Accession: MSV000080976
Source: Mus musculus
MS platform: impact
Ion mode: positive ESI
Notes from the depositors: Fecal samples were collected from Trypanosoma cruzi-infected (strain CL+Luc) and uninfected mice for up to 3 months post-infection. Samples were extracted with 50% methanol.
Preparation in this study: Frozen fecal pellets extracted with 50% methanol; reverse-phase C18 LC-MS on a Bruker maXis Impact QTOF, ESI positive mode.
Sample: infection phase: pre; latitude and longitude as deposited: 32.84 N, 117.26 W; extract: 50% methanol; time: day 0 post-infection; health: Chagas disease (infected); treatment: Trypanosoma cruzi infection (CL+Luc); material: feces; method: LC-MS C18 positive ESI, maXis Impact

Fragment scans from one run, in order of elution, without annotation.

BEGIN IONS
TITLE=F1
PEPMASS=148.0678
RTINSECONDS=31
68.988 77
84.051 999
84.087 950
85.056 58
85.090 100
86.999 117
91.062 217
96.994 58
105.009 111
119.054 101
128.026 94
END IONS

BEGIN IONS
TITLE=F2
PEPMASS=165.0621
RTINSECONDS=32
77.045 162
84.965 77
91.060 322
94.049 56
95.055 999
96.057 51
103.060 103
105.051 578
119.054 306
120.061 44
123.049 360
124.057 102
149.051 225
153.046 54
END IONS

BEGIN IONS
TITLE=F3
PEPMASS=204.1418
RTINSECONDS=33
70.073 54
71.056 130
71.067 125
84.051 77
84.087 54
96.050 58
98.065 49
99.051 87
126.060 76
134.086 65
138.060 98
158.134 999
159.137 52
204.140 399
END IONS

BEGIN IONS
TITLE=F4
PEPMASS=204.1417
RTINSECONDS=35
71.056 132
71.067 124
84.088 70
96.051 125
97.035 59
98.064 44
109.036 45
126.059 64
134.088 47
138.061 122
144.071 111
158.134 999
159.134 46
182.987 48
204.139 335
END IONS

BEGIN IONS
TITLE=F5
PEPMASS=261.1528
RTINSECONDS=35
84.050 54
84.088 145
86.103 999
101.014 43
119.023 52
129.009 75
130.054 109
130.092 60
131.025 45
132.108 852
133.110 55
143.024 59
147.018 95
147.084 61
161.035 66
173.036 72
195.119 64
213.129 65
215.146 123
229.048 62
254.059 83
261.149 94
END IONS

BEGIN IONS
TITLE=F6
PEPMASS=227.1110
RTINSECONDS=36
84.051 74
84.088 172
95.031 51
100.082 999
110.077 113
112.056 59
112.117 88
114.097 135
116.077 71
117.060 66
135.097 60
142.091 85
149.113 122
154.079 51
162.061 72
163.064 245
171.153 73
174.982 50
179.123 93
189.012 50
209.134 84
213.164 95
END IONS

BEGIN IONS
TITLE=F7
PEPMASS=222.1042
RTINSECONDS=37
84.052 50
84.088 66
85.036 46
96.050 92
98.068 40
106.072 55
107.054 52
114.061 42
116.055 179
120.024 62
126.061 70
130.011 64
130.071 66
134.066 238
138.061 186
144.050 248
161.035 55
162.060 999
164.039 77
171.031 85
189.041 133
END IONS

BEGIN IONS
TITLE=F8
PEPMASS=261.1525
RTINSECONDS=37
84.052 96
84.088 312
86.103 999
119.025 129
128.074 77
129.009 122
130.056 147
130.091 120
132.108 760
143.024 164
147.020 302
154.130 81
161.033 119
173.034 74
195.116 189
213.128 99
215.145 258
229.044 79
236.046 74
254.060 259
255.061 76
261.150 177
END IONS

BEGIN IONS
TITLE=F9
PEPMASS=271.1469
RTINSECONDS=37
70.072 160
84.087 147
110.078 193
114.072 207
116.077 155
121.073 96
137.051 131
138.057 88
138.108 83
152.063 243
153.046 168
153.066 207
158.086 93
160.052 102
161.033 95
166.102 999
167.107 86
184.114 180
212.109 150
229.134 304
269.103 90
271.145 184
END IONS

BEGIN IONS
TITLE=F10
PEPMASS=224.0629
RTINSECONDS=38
106.072 58
116.056 115
134.066 180
138.060 52
144.050 174
162.060 999
163.064 59
164.039 64
END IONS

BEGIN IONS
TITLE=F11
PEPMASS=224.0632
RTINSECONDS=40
84.087 40
106.071 47
116.055 122
134.066 251
138.061 74
144.051 223
162.061 999
163.063 80
164.040 86
END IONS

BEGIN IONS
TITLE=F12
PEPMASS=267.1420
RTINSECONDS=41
84.052 54
84.087 200
96.051 99
98.982 52
130.091 105
135.036 146
136.068 563
137.051 117
137.114 96
150.060 88
152.062 999
153.046 142
221.169 103
267.138 152
END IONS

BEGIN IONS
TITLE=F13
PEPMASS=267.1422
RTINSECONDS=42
84.087 249
96.050 99
130.092 96
135.036 185
136.067 715
137.053 96
150.061 94
152.062 999
153.047 169
153.064 108
154.094 41
221.170 58
267.139 203
END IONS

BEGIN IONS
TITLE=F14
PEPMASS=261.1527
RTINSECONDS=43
84.051 209
84.087 576
86.103 999
98.985 69
102.062 82
119.027 66
129.010 133
130.055 170
130.092 121
133.079 81
147.021 89
148.066 155
149.052 71
156.110 98
157.081 73
158.074 74
162.060 110
166.077 180
205.102 67
213.129 90
246.089 217
254.056 97
END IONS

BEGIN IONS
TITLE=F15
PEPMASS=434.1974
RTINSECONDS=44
84.089 64
112.045 68
127.093 114
147.117 70
159.064 68
162.061 66
169.102 377
170.104 78
201.074 319
202.076 70
235.059 64
240.175 78
257.203 60
289.174 89
304.119 58
306.135 79
323.162 201
374.172 100
392.182 226
393.180 62
416.180 84
434.192 999
END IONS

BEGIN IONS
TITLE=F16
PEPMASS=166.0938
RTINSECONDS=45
79.061 47
91.060 57
93.077 63
95.055 47
103.060 736
104.062 50
105.051 113
120.086 999
121.090 77
END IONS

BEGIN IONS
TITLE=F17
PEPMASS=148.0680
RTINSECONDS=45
68.990 80
84.051 825
84.088 999
85.033 56
85.056 58
86.999 65
91.061 58
103.061 94
105.009 176
105.050 125
123.019 52
END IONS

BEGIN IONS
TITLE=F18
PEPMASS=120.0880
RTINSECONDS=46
77.046 254
78.050 58
91.060 543
92.065 84
95.056 328
96.062 41
102.049 67
103.060 999
104.063 114
105.051 623
106.054 50
118.071 119
120.087 190
END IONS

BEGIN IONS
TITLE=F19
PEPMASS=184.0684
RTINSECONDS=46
91.060 122
95.055 66
119.054 69
120.052 55
123.049 58
136.081 78
138.060 70
148.045 999
149.048 53
166.056 183
END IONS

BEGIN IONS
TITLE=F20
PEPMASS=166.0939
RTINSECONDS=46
77.045 42
79.061 46
91.061 76
93.076 71
95.056 47
103.060 768
104.063 58
105.050 121
120.086 999
121.090 69
END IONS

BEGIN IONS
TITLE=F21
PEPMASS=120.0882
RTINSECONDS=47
77.045 393
91.060 431
95.055 310
102.054 126
103.060 999
104.063 118
105.051 790
106.054 80
118.068 108
120.086 178
END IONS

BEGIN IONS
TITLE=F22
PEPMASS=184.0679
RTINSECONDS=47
91.060 124
95.055 86
97.974 54
113.969 41
119.055 93
123.049 82
136.082 80
138.060 74
148.045 999
149.047 57
166.055 160
END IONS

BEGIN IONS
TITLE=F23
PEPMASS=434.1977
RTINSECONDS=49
72.088 61
120.087 155
127.091 129
137.051 83
151.093 62
159.065 66
162.063 56
166.091 110
169.103 407
183.119 61
201.073 272
202.077 58
235.062 49
240.180 44
257.198 56
272.151 68
323.159 121
324.162 48
374.169 67
392.180 260
416.184 119
434.194 999
END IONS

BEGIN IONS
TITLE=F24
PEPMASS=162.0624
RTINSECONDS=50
77.045 108
79.060 213
89.045 765
91.060 189
93.075 80
95.054 129
103.060 702
104.056 113
105.050 281
106.071 274
107.055 272
115.060 162
116.055 999
117.039 85
117.063 233
118.071 82
120.086 813
133.058 323
134.066 600
144.052 397
160.080 177
162.061 511
END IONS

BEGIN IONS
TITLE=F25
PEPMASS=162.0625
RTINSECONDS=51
77.044 72
79.060 229
80.056 58
89.045 563
91.059 69
95.053 92
103.060 539
104.056 86
105.051 247
106.071 307
107.055 342
115.060 178
116.055 999
117.061 218
120.087 576
132.051 62
133.056 197
134.065 525
144.052 322
159.074 86
160.082 150
162.061 561
END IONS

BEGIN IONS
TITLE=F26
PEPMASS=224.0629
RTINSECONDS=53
106.071 44
116.055 152
134.066 247
144.051 193
162.060 999
163.063 68
164.040 85
END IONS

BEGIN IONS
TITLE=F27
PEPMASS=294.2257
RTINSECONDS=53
72.088 113
107.055 350
114.072 50
120.087 73
149.066 93
206.122 999
207.124 88
222.028 42
270.023 46
277.195 112
END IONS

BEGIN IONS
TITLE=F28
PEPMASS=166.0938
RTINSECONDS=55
77.045 44
79.061 47
91.060 84
93.076 69
95.055 43
103.060 747
104.064 54
105.051 114
120.086 999
121.090 69
END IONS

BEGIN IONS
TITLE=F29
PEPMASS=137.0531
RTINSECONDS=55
82.046 108
92.030 55
94.046 167
110.041 478
111.041 36
112.056 29
119.041 574
120.042 29
137.051 999
END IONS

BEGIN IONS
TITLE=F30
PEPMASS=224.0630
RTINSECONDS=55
106.071 45
116.055 119
134.065 231
144.050 155
162.060 999
163.064 81
164.039 87
END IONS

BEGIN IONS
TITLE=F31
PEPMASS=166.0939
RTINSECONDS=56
77.045 49
79.061 49
91.061 82
93.076 72
95.055 52
103.060 764
104.064 56
105.050 112
120.086 999
121.090 67
END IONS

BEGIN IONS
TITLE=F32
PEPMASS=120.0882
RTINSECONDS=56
77.045 287
91.060 430
92.063 54
93.077 50
95.055 297
102.052 96
103.060 999
104.064 103
105.051 730
106.053 44
118.070 87
120.087 124
END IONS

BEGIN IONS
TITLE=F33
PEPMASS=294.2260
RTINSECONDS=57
72.088 90
107.055 330
120.086 56
149.065 87
206.122 999
207.126 106
277.195 87
END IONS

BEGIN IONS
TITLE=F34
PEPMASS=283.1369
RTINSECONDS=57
84.089 76
118.070 213
120.086 607
123.049 92
130.091 78
132.087 173
136.081 521
142.072 118
143.081 88
144.087 208
146.066 999
147.072 64
157.084 78
158.088 63
159.096 232
165.060 218
166.092 113
170.068 98
177.059 92
188.075 897
189.079 93
283.135 73
END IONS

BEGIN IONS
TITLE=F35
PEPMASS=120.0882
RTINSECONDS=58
77.046 304
91.061 496
95.055 284
102.052 67
103.060 999
104.063 90
105.051 737
106.053 59
118.071 84
120.086 151
END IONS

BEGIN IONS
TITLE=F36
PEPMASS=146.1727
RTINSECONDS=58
72.089 134
77.046 95
84.089 56
95.054 72
103.061 123
105.050 214
107.055 999
112.117 86
END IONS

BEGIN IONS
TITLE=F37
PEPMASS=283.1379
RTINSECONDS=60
70.071 64
84.086 71
103.062 118
116.076 91
118.070 262
120.087 967
121.091 101
123.051 103
130.073 152
132.086 127
136.080 166
141.112 77
144.086 277
146.066 999
159.094 243
165.062 143
166.075 87
170.065 141
188.075 733
189.081 123
194.134 86
281.158 76
END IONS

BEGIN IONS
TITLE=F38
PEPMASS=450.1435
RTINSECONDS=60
120.086 298
121.091 45
146.065 47
157.081 44
159.096 47
166.090 175
188.076 999
189.078 171
203.089 83
205.102 254
206.107 40
285.059 68
END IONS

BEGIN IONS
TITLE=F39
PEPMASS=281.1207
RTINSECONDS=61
70.073 47
84.050 51
84.088 154
103.059 108
104.060 41
116.076 48
120.086 999
121.087 71
130.073 40
130.091 56
134.101 57
136.082 110
143.079 41
146.066 138
150.062 46
151.129 98
158.063 76
165.060 43
182.086 45
188.073 108
235.185 149
279.093 51
END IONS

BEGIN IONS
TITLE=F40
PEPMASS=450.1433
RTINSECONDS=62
120.087 212
146.067 150
153.046 53
159.086 43
160.107 49
166.092 219
175.122 48
188.075 999
189.080 122
203.081 58
205.101 308
206.107 65
254.104 52
285.062 67
END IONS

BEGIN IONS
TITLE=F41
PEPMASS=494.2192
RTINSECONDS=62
120.087 73
127.092 66
153.056 60
166.090 67
199.113 386
231.083 266
287.214 71
335.136 48
353.166 79
377.164 49
422.194 105
449.193 48
494.213 999
END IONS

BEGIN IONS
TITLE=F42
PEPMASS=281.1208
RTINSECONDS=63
70.072 92
72.088 70
84.051 85
84.087 125
86.101 64
103.060 83
110.065 79
120.087 999
121.074 66
121.090 104
130.072 80
130.093 82
134.102 72
136.083 89
146.067 158
147.117 81
151.130 94
159.096 68
174.062 67
188.078 136
202.056 73
235.184 165
END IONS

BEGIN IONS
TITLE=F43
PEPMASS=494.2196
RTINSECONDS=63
120.083 62
138.057 45
142.055 51
153.047 76
199.112 317
200.114 40
231.085 308
265.070 40
287.208 46
302.159 42
336.150 56
353.168 79
404.187 38
422.190 71
428.256 54
466.215 40
477.196 53
494.213 999
END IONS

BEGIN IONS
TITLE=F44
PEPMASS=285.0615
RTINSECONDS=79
84.087 110
117.062 84
118.071 215
129.109 61
130.071 113
132.086 211
136.085 59
142.070 66
143.074 52
144.086 389
145.091 80
146.065 999
147.069 84
157.083 75
159.097 400
160.083 54
160.099 48
170.065 131
171.073 65
188.076 844
189.078 184
240.023 60
END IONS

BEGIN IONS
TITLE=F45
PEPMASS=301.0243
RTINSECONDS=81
84.050 42
84.088 66
98.067 41
107.067 54
108.075 117
146.017 43
146.067 109
159.084 61
162.060 48
185.086 271
186.096 999
187.096 51
188.077 63
204.038 100
206.034 56
219.048 78
221.063 540
222.069 53
223.059 139
END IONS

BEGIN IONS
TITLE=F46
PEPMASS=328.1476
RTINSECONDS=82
110.077 112
110.103 53
116.075 114
117.062 78
120.085 67
128.992 53
130.072 57
132.086 999
133.091 73
178.092 256
201.027 130
219.036 99
END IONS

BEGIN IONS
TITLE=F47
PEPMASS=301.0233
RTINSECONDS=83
84.086 98
107.066 55
108.075 154
110.078 85
118.070 45
127.054 43
130.092 56
144.084 53
146.066 80
185.087 355
186.095 999
187.097 97
188.076 66
204.039 116
206.035 45
219.048 108
221.063 553
222.066 75
223.060 159
END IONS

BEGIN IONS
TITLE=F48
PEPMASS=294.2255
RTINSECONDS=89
72.088 87
100.082 42
103.060 52
107.055 350
120.087 495
121.090 51
149.065 83
204.001 78
206.122 999
207.127 119
222.012 77
277.196 122
END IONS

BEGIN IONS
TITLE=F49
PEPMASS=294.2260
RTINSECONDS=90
72.087 53
103.060 71
107.055 317
120.087 375
121.089 47
149.067 84
204.002 41
206.122 999
207.124 93
222.013 69
277.194 86
END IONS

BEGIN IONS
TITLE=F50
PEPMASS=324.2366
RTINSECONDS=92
72.089 48
84.087 50
110.077 89
130.091 47
132.084 61
137.066 357
149.067 54
156.081 73
179.077 104
236.133 999
237.136 92
280.204 43
282.187 65
307.204 52
324.234 48
END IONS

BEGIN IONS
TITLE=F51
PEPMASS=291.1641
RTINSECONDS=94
72.089 121
84.087 117
85.032 80
86.067 424
86.103 248
107.037 63
107.055 384
110.078 82
111.052 95
116.074 55
120.086 59
129.107 86
132.069 216
132.111 55
143.123 277
144.108 74
149.066 114
159.100 79
202.088 56
206.122 999
222.013 113
277.194 115
END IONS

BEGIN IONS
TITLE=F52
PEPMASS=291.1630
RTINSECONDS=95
70.069 61
74.068 52
84.087 49
85.034 80
86.066 620
86.103 283
107.055 478
111.047 61
114.062 76
123.097 56
132.072 405
132.105 47
142.055 99
143.122 185
144.107 108
149.066 65
158.086 44
204.001 49
206.122 999
222.010 47
250.196 43
277.194 60
END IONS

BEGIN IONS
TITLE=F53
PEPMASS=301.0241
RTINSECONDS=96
86.103 42
107.065 112
108.074 182
185.087 354
186.095 999
187.099 100
204.037 136
206.032 40
221.064 509
222.066 55
223.061 108
END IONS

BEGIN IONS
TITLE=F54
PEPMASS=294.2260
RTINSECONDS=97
72.088 85
84.087 51
86.067 48
107.055 422
120.085 56
149.065 65
206.123 999
207.125 128
277.196 81
END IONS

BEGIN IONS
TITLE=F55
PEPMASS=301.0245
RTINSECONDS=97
107.067 67
108.074 221
170.076 40
185.088 360
186.095 999
187.097 103
204.041 109
206.030 40
221.063 549
222.067 48
223.061 132
END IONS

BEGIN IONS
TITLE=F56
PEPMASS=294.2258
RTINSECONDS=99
72.088 101
107.055 431
149.066 88
206.123 999
207.125 126
277.197 95
END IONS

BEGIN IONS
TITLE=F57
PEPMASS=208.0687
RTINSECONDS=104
86.103 46
107.054 51
116.055 60
118.074 41
134.069 57
144.050 350
146.064 51
148.045 155
162.060 999
163.063 68
174.989 58
206.050 45
END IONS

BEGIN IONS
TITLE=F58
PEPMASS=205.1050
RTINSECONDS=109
91.059 75
115.060 183
117.065 126
118.071 902
119.075 42
130.071 210
132.086 277
142.071 229
143.078 445
144.051 81
144.086 477
145.090 47
146.065 999
147.069 64
155.066 46
159.097 127
162.061 76
170.065 193
188.076 184
END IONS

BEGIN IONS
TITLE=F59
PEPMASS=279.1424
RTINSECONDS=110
70.072 109
91.061 175
116.076 318
119.056 311
120.086 63
136.082 999
137.083 82
END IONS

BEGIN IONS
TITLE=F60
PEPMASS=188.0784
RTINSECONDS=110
91.061 254
115.060 473
116.064 67
117.063 222
118.071 999
119.075 58
142.070 271
143.078 851
144.086 434
146.066 381
155.066 75
170.065 123
END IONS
